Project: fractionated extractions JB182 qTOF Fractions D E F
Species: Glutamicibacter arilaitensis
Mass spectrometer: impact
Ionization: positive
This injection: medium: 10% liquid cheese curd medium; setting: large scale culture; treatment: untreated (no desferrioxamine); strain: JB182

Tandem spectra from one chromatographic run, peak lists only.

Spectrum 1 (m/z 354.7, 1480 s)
mz=331.3 int=100
mz=332.1 int=37
mz=313.3 int=28
mz=332.6 int=19
mz=314.4 int=11
mz=333.1 int=10
mz=333.7 int=7
mz=329.5 int=4

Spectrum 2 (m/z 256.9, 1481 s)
mz=237.2 int=100
mz=240.0 int=47
mz=219.1 int=38
mz=220.1 int=35
mz=201.2 int=25
mz=257.2 int=21
mz=202.0 int=12
mz=239.1 int=11
mz=215.1 int=11
mz=227.1 int=10

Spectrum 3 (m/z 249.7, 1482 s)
mz=231.1 int=100
mz=230.1 int=26
mz=229.5 int=19
mz=202.1 int=10
mz=213.1 int=8
mz=220.1 int=8
mz=233.0 int=8
mz=207.1 int=7

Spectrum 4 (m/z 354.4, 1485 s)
mz=331.4 int=100
mz=332.2 int=41
mz=313.4 int=30
mz=332.7 int=20
mz=333.2 int=16
mz=315.3 int=7
mz=314.3 int=7
mz=333.7 int=6
mz=329.3 int=5
mz=329.9 int=5

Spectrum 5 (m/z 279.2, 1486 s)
mz=219.0 int=100
mz=201.0 int=40
mz=259.1 int=29
mz=261.2 int=25
mz=221.0 int=19
mz=203.3 int=17
mz=223.1 int=10
mz=231.2 int=10
mz=202.1 int=8
mz=265.2 int=7

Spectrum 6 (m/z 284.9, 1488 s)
mz=265.2 int=100
mz=247.2 int=92
mz=248.2 int=19
mz=266.1 int=13
mz=240.3 int=7
mz=285.3 int=5

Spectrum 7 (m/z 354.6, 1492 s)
mz=331.4 int=100
mz=332.2 int=41
mz=313.4 int=22
mz=332.8 int=16
mz=314.2 int=11
mz=333.5 int=8
mz=295.4 int=6
mz=329.4 int=5

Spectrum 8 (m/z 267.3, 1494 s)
mz=249.1 int=100
mz=250.1 int=14
mz=247.2 int=13
mz=207.1 int=10
mz=211.1 int=5
mz=248.1 int=5
mz=237.5 int=4

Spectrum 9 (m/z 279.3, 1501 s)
mz=219.1 int=100
mz=261.2 int=16
mz=259.2 int=11
mz=201.0 int=11
mz=231.2 int=10
mz=204.9 int=7
mz=241.0 int=7
mz=202.1 int=7
mz=215.0 int=7
mz=223.0 int=4

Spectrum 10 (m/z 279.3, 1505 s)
mz=219.0 int=100
mz=201.0 int=24
mz=259.1 int=20
mz=261.1 int=13
mz=235.1 int=10
mz=251.2 int=6
mz=221.1 int=4

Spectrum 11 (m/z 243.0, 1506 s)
mz=223.2 int=100
mz=225.1 int=71
mz=207.1 int=56
mz=205.0 int=52
mz=224.0 int=50
mz=229.3 int=39
mz=210.0 int=30
mz=209.0 int=24
mz=215.1 int=19
mz=243.2 int=14

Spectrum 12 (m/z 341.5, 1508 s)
mz=285.2 int=100
mz=267.2 int=50
mz=303.2 int=27
mz=322.2 int=26
mz=321.3 int=11
mz=320.5 int=10
mz=244.2 int=9
mz=229.0 int=9
mz=298.3 int=7
mz=243.3 int=5
